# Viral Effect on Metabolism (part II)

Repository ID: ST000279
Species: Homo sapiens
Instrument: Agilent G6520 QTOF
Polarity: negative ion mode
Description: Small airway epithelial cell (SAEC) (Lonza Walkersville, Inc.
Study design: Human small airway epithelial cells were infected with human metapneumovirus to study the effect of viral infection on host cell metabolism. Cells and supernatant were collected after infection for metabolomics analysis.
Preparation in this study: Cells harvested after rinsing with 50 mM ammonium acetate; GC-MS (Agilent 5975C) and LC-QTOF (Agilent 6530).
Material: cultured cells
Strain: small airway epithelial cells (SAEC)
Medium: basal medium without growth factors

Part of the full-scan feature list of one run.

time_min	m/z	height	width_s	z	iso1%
2.26	972.601	1.7e3	9	-	-
2.26	856.602	1.5e3	14	-	-
2.26	973.585	1.2e3	11	-	-
2.26	687.537	1.1e3	6	-	-
2.26	682.587	1.1e3	8	-	-
2.26	873.659	1.1e3	6	-	-
2.26	987.588	1.1e3	10	-	-
2.26	1055.629	1.0e3	11	1	75
2.28	521.171	2.4e3	103	1	28
2.28	738.511	2.3e3	8	-	-
2.28	700.528	2.0e3	8	-	-
2.28	739.531	1.9e3	9	-	-
2.28	216.036	1.8e3	10	-	-
2.28	774.542	1.6e3	10	-	-
2.28	1027.597	1.6e3	10	1	63
2.28	202.055	1.5e3	10	-	-
2.28	173.957	1.4e3	12	-	-
2.28	852.541	1.2e3	9	-	-
2.28	769.522	1.1e3	6	-	-
2.28	619.482	1.1e3	14	-	-
2.28	732.508	1.1e3	7	-	-
2.28	727.518	1.0e3	9	-	-
2.30	186.973	3.1e3	11	-	-
2.30	269.247	1.8e3	21	-	-
2.30	800.546	1.4e3	17	-	-
2.30	183.011	1.3e3	7	-	-
2.30	283.029	1.3e3	11	-	-
2.30	684.593	1.2e3	31	1	59
2.30	747.562	1.2e3	10	-	-
2.30	974.601	1.0e3	14	-	-
2.30	858.613	1.0e3	13	1	59
2.31	115.076	2.2e3	41	-	-
2.31	265.146	1.6e3	7	-	-
2.31	826.533	1.5e3	9	-	-
2.31	127.003	1.4e3	30	-	-
2.31	183.008	1.4e3	8	-	-
2.31	773.578	1.3e3	9	-	-
2.31	267.235	1.0e3	15	-	-
2.31	155.946	1.0e3	12	-	-
2.33	136.937	3.1e3	10	-	-
2.33	882.995	2.8e3	14	1	20
2.33	1015.985	2.6e3	15	1	40
2.33	803.567	2.4e3	11	-	-
2.33	112.985	1.4e3	14	-	-
2.33	253.021	1.4e3	11	-	-
2.33	994.030	1.3e3	13	-	-
2.35	715.972	2.6e3	11	-	-
2.35	337.235	2.5e3	50	-	-
2.35	95.014	1.3e3	22	-	-
2.35	291.102	1.2e3	7	-	-
2.35	782.998	1.0e3	12	-	-
2.35	579.207	1.0e3	7	-	-
2.36	311.168	3.1e3	15	-	-
2.36	137.028	1.9e3	11	-	-
2.36	181.071	1.7e3	24	-	-
2.36	239.068	1.6e3	5	-	-
2.36	866.006	1.6e3	17	-	-
2.36	257.238	1.1e3	15	-	-
2.36	297.152	1.1e3	12	-	-
2.36	174.956	1.1e3	11	-	-
2.36	387.112	1.1e3	53	-	-
2.38	969.000	2.7e3	15	-	-
2.38	867.002	2.3e3	17	-	-
2.38	211.133	1.7e3	7	-	-
2.38	230.997	1.2e3	9	-	-
2.38	213.185	1.2e3	58	-	-
2.38	727.992	1.1e3	21	-	-
2.38	1031.977	9.9e2	19	1	76
2.40	645.451	2.6e3	4	-	-
2.40	834.604	2.2e3	6	1	53
2.40	784.581	2.1e3	5	1	40
2.40	657.485	1.8e3	4	-	-
2.40	339.199	1.7e3	14	-	-
2.40	659.501	1.6e3	5	-	-
2.40	669.449	1.5e3	15	-	-
2.40	685.517	1.5e3	14	-	-
2.40	853.551	1.0e3	11	-	-
2.40	254.222	1.0e3	18	-	-
2.41	814.558	3.6e3	5	1	50
2.41	618.483	2.5e3	15	-	-
2.41	731.543	2.2e3	6	-	-
2.41	840.571	1.4e3	8	-	-
2.41	642.484	1.3e3	14	-	-
2.43	582.357	3.3e3	5	-	-
2.43	729.559	3.0e3	17	-	-
2.43	552.331	2.9e3	4	-	-
2.43	278.175	2.5e3	6	-	-
2.43	687.534	2.1e3	5	-	-
2.43	496.339	1.9e3	4	-	-
2.43	772.538	1.5e3	6	-	-
2.43	773.559	1.1e3	6	-	-
2.43	614.454	9.9e2	4	-	-
2.45	556.326	3.3e3	5	1	30
2.45	581.364	2.4e3	5	-	-
2.45	239.072	2.1e3	7	-	-
2.45	433.294	2.0e3	15	-	-
2.45	526.315	1.6e3	4	-	-
2.45	409.235	1.1e3	4	-	-
2.46	253.075	3.2e3	114	-	-
2.46	794.949	3.1e3	7	-	-
2.46	894.944	2.3e3	44	-	-
2.48	356.102	2.9e3	9	-	-
2.48	844.942	2.2e3	7	-	-
2.48	407.276	1.3e3	16	-	-
2.48	185.154	1.1e3	61	-	-
2.50	720.498	2.6e3	11	-	-
2.50	296.082	2.3e3	8	-	-
2.50	176.984	1.1e3	62	-	-
2.50	1082.639	1.0e3	16	1	74
2.51	694.953	1.7e3	12	-	-
2.51	1064.627	1.3e3	16	1	57
2.51	1038.613	1.1e3	11	-	-
2.53	703.539	1.4e3	15	-	-
2.55	1057.628	1.9e3	13	-	-
2.55	116.963	1.4e3	67	-	-
2.55	388.814	1.3e3	18	-	-
2.55	236.178	1.2e3	10	-	-
2.56	670.480	2.9e3	9	1	42
2.56	644.465	2.6e3	8	1	43
2.56	1028.597	1.4e3	9	1	60
2.56	662.471	1.3e3	9	-	-
2.58	385.072	3.3e3	62	-	-
2.60	660.459	3.3e3	8	1	40
2.60	1056.624	3.2e3	14	-	-
2.60	1040.629	2.7e3	14	1	56
2.60	1030.607	2.1e3	11	1	52
2.60	732.518	1.3e3	8	1	48
2.61	844.947	3.2e3	9	-	-
2.61	1084.654	3.2e3	15	1	58
2.61	707.210	1.2e3	62	-	-
2.61	153.017	1.1e3	64	-	-
2.63	1058.638	3.3e3	14	1	42
2.63	209.069	3.1e3	55	-	-
2.63	1066.644	2.3e3	16	1	59
2.63	543.154	2.0e3	65	-	-
2.63	430.970	1.9e3	10	-	-
2.63	1070.673	1.8e3	10	1	42
2.63	1092.660	1.2e3	16	1	65
2.63	431.078	1.0e3	15	-	-
2.65	380.975	2.9e3	47	-	-
2.65	1068.659	2.8e3	15	1	59
2.65	1094.675	1.4e3	12	1	80
2.65	680.956	1.1e3	15	-	-
2.65	165.024	1.0e3	19	-	-
2.66	721.179	3.0e3	61	1	31
2.66	433.291	1.1e3	33	-	-
2.68	744.952	3.6e3	14	1	24
2.68	353.049	3.3e3	6	-	-
2.68	727.187	2.2e3	61	-	-
2.70	399.090	3.7e3	4	-	-
2.70	694.955	3.2e3	11	-	-
2.70	216.037	1.8e3	16	-	-
2.70	528.162	1.2e3	7	-	-
2.71	644.958	3.1e3	23	-	-
2.71	743.167	2.1e3	59	-	-
2.71	818.573	1.7e3	10	-	-
2.71	381.074	1.5e3	29	-	-
2.71	804.585	1.1e3	21	-	-
2.73	401.056	3.2e3	17	-	-
2.73	741.185	1.4e3	62	-	-
2.73	580.964	1.1e3	35	-	-
2.75	827.575	3.4e3	9	1	47
2.75	285.045	2.5e3	60	-	-
2.75	687.491	2.0e3	8	-	-
2.75	685.482	1.3e3	9	-	-
2.75	365.098	1.2e3	30	-	-
2.75	262.073	1.1e3	16	-	-
2.76	444.972	2.3e3	33	-	-
2.76	1139.650	1.7e3	10	1	74
2.76	818.568	1.5e3	13	-	-
2.76	817.505	1.4e3	6	-	-
2.76	792.535	1.4e3	18	-	-
2.76	562.384	1.2e3	12	-	-
2.76	183.016	1.0e3	11	-	-
2.78	1141.663	1.7e3	9	1	58
2.78	564.401	1.6e3	10	-	-
2.78	1137.633	1.2e3	9	1	69
2.78	791.506	1.2e3	8	-	-
2.78	787.543	1.1e3	9	1	76
2.80	594.962	2.7e3	22	-	-
2.80	530.966	1.7e3	21	-	-
2.81	1113.633	3.3e3	9	1	60
2.81	544.964	2.6e3	36	-	-
2.81	785.521	1.2e3	6	-	-
2.81	483.132	1.0e3	44	-	-
2.83	742.532	3.3e3	24	-	-
2.83	541.340	2.2e3	9	-	-
2.83	759.521	2.0e3	11	1	53
2.83	344.980	1.8e3	28	-	-
2.83	723.507	1.3e3	13	-	-
2.83	534.354	1.1e3	11	-	-
2.83	766.519	1.1e3	8	-	-
2.83	1111.621	1.1e3	10	1	65
2.85	716.509	2.2e3	5	-	-
2.85	480.969	1.7e3	35	-	-
2.85	1085.611	1.4e3	8	1	57
2.85	752.555	1.4e3	28	-	-
2.86	497.313	3.4e3	10	1	32
2.86	585.366	1.6e3	8	-	-
2.88	715.472	2.6e3	7	-	-
2.88	1061.601	1.5e3	15	1	55
2.88	707.349	1.4e3	7	-	-
2.90	430.973	2.4e3	38	-	-
2.90	335.224	1.8e3	7	-	-
2.90	395.247	1.2e3	9	-	-
2.90	694.469	1.1e3	11	-	-
2.91	693.467	2.9e3	10	1	42
2.91	494.968	2.7e3	34	-	-
2.91	506.317	2.3e3	8	1	35
2.91	601.361	1.8e3	10	1	41
2.91	351.224	1.6e3	8	-	-
2.91	763.552	1.6e3	13	-	-
2.91	528.306	1.5e3	10	-	-
2.93	557.335	3.7e3	9	1	37
2.93	806.431	3.4e3	12	-	-
2.93	716.520	1.9e3	25	-	-
2.93	790.556	1.3e3	29	-	-
2.93	275.105	1.1e3	37	-	-
2.95	723.346	3.7e3	8	1	39
2.95	663.327	2.6e3	9	1	40
2.95	526.290	1.9e3	13	1	40
2.95	524.277	1.1e3	11	-	-
2.95	468.304	1.0e3	7	-	-
2.96	504.303	3.0e3	12	-	-
2.96	804.415	3.0e3	12	1	43
2.96	394.975	2.3e3	52	-	-
2.96	767.371	2.0e3	8	1	55
2.96	243.061	1.0e3	16	-	-
2.98	844.409	2.0e3	12	1	47
2.98	842.390	1.7e3	13	1	54
2.98	287.099	1.2e3	52	-	-
3.00	330.979	2.8e3	44	-	-
3.00	368.976	2.3e3	9	-	-
3.00	307.194	1.9e3	7	-	-
3.01	529.301	1.8e3	8	-	-
3.01	823.428	1.8e3	11	-	-
3.01	818.582	1.7e3	28	-	-
3.01	820.561	1.2e3	11	-	-
3.01	130.063	1.2e3	19	-	-
3.03	247.050	3.1e3	26	-	-
3.03	486.289	1.4e3	12	-	-
3.03	458.265	1.3e3	13	-	-
3.03	818.392	1.1e3	15	1	57
3.05	739.344	1.6e3	10	1	53
3.05	641.248	1.3e3	8	-	-
3.05	368.898	1.1e3	7	-	-
3.06	438.294	3.2e3	15	-	-
3.06	474.260	2.9e3	12	-	-
3.06	365.103	1.5e3	11	-	-
3.06	498.260	1.0e3	12	-	-
3.08	794.394	1.8e3	13	1	48
3.08	395.387	1.5e3	12	-	-
3.08	349.203	1.1e3	13	-	-
3.08	366.901	1.1e3	5	-	-
3.10	279.162	1.5e3	9	-	-
3.15	792.379	2.6e3	13	1	46
3.15	387.113	1.4e3	32	-	-
3.15	539.140	1.3e3	65	-	-
3.15	816.574	1.1e3	23	-	-
3.15	342.277	1.0e3	17	-	-
3.16	391.357	1.6e3	11	-	-
3.16	365.263	1.2e3	14	-	-
3.16	379.253	1.1e3	7	-	-
3.18	645.314	3.3e3	11	1	37
3.18	271.084	2.6e3	57	-	-
3.18	494.161	1.4e3	12	-	-
3.18	257.047	1.3e3	25	-	-
3.20	667.298	2.3e3	9	1	41
3.20	194.056	1.4e3	42	-	-
3.20	365.100	1.4e3	23	-	-
3.20	400.200	1.1e3	8	-	-
3.21	233.045	3.1e3	62	-	-
3.21	401.055	2.7e3	30	-	-
3.21	344.978	1.4e3	13	-	-
3.21	183.014	1.4e3	25	-	-
3.21	244.985	1.4e3	40	-	-
3.21	262.072	1.0e3	9	-	-
3.23	423.109	3.5e3	60	-	-
3.23	286.103	2.1e3	98	-	-
3.23	415.040	1.4e3	64	-	-
3.23	521.328	1.2e3	11	-	-
3.25	342.274	1.4e3	12	-	-
3.26	312.169	2.6e3	11	-	-
3.26	321.187	1.7e3	5	-	-
3.26	61.989	1.0e3	36	-	-
3.28	180.990	3.5e3	58	-	-
3.28	653.285	1.9e3	9	1	41
3.28	165.021	1.8e3	23	-	-
3.28	244.987	1.4e3	12	-	-
3.28	403.134	1.3e3	68	-	-
3.30	339.326	2.1e3	10	-	-
3.30	121.030	1.9e3	65	-	-
3.30	275.103	1.2e3	28	-	-
3.31	225.080	2.4e3	137	-	-
3.31	400.114	2.1e3	29	-	-
3.31	201.037	1.6e3	40	-	-
3.31	363.325	1.5e3	13	-	-
3.31	261.059	1.0e3	27	-	-
3.33	617.283	3.0e3	13	-	-
3.33	337.310	2.7e3	11	1	29
3.35	135.971	1.4e3	36	-	-
3.36	410.221	1.7e3	10	-	-
3.36	125.016	1.4e3	36	-	-
3.36	274.052	1.0e3	16	-	-
3.38	405.106	1.1e3	13	-	-
3.38	327.255	1.0e3	12	-	-
3.38	344.984	1.0e3	7	-	-
3.40	130.992	3.5e3	52	-	-
3.40	494.177	2.4e3	47	-	-
3.40	194.988	1.6e3	38	-	-
3.40	335.295	1.3e3	12	-	-
3.40	536.325	1.2e3	13	-	-
3.40	221.017	1.0e3	24	-	-
3.41	313.236	1.9e3	13	-	-
3.41	355.282	1.9e3	10	-	-
3.41	277.177	1.4e3	8	-	-
3.43	356.264	2.3e3	6	-	-
3.43	333.278	1.9e3	11	-	-
3.43	95.014	1.7e3	56	-	-
3.43	170.079	1.4e3	23	-	-
3.45	223.102	1.2e3	13	-	-
3.45	480.967	1.1e3	14	-	-
3.46	911.562	3.6e3	16	1	52
3.46	212.085	2.4e3	21	-	-
3.46	423.111	2.3e3	6	-	-
3.48	909.547	3.7e3	14	1	50
3.48	534.308	1.1e3	14	-	-
3.48	194.059	1.1e3	12	-	-
3.50	916.599	2.3e3	14	1	53
3.50	907.531	1.5e3	16	1	55
3.50	901.590	1.4e3	11	-	-
3.51	365.264	2.5e3	18	1	24
3.51	299.258	1.8e3	13	-	-
3.51	356.172	1.8e3	47	1	38
3.51	331.263	1.3e3	9	-	-
3.51	344.133	1.0e3	7	-	-
3.53	625.378	2.2e3	14	1	33
3.53	358.241	1.8e3	16	-	-
3.53	496.334	1.2e3	12	-	-
3.53	876.588	1.2e3	11	-	-
3.53	870.554	1.0e3	16	-	-
3.55	354.246	3.0e3	14	-	-
3.55	869.553	2.2e3	14	1	46
3.55	881.514	2.1e3	15	-	-
3.55	461.247	2.1e3	8	-	-
3.55	325.274	1.2e3	7	-	-
3.55	262.077	1.0e3	8	-	-
3.56	477.323	3.0e3	12	1	41
3.58	850.576	1.3e3	19	-	-
3.60	495.335	3.1e3	14	-	-
3.60	843.537	2.8e3	15	1	48
3.60	508.296	2.6e3	16	-	-
3.60	422.324	1.5e3	12	-	-
3.60	882.521	1.4e3	14	-	-
3.60	388.815	1.1e3	38	-	-
3.60	447.268	1.0e3	41	-	-
3.61	510.353	1.8e3	13	-	-
3.61	780.027	1.1e3	159	-	-
3.63	848.569	3.7e3	15	1	65
3.63	209.072	3.5e3	5	-	-
3.63	220.066	1.2e3	50	-	-
3.65	866.573	1.6e3	17	-	-
3.65	214.050	1.5e3	15	-	-
3.65	330.238	1.3e3	5	-	-
3.66	249.151	1.1e3	14	-	-
3.68	817.522	1.5e3	16	1	58
3.68	507.333	1.1e3	9	-	-
3.70	318.117	1.4e3	9	-	-
3.70	901.542	1.2e3	17	-	-
3.70	301.218	1.0e3	16	-	-
3.71	855.499	2.3e3	18	1	65
3.71	972.577	1.0e3	16	-	-
3.73	267.232	3.2e3	13	1	25
3.73	337.235	2.8e3	51	-	-
3.73	271.227	1.9e3	33	-	-
3.73	903.558	1.6e3	17	1	57
3.73	941.002	1.3e3	7	-	-
3.73	385.252	1.2e3	14	-	-
3.75	449.293	2.9e3	17	-	-
3.75	352.224	1.6e3	15	-	-
3.75	394.291	1.2e3	14	-	-
3.76	277.216	2.7e3	15	-	-
3.76	795.531	2.6e3	17	1	45
3.76	184.060	1.8e3	36	-	-
3.76	791.508	1.3e3	14	-	-
3.76	405.109	1.1e3	10	-	-
3.76	974.593	1.1e3	17	-	-
3.78	467.303	2.9e3	15	-	-
3.78	537.317	2.3e3	15	1	40
3.78	829.485	2.3e3	16	1	54
3.78	149.046	2.2e3	28	-	-
3.78	597.345	1.9e3	11	1	41
3.78	258.240	1.6e3	10	-	-
3.78	125.020	1.4e3	35	-	-
3.80	398.119	3.2e3	28	-	-
3.80	275.106	1.2e3	15	-	-
3.80	477.310	1.1e3	13	-	-
3.80	450.293	1.1e3	16	-	-
3.80	879.552	1.1e3	10	-	-
3.81	131.034	3.6e3	30	-	-
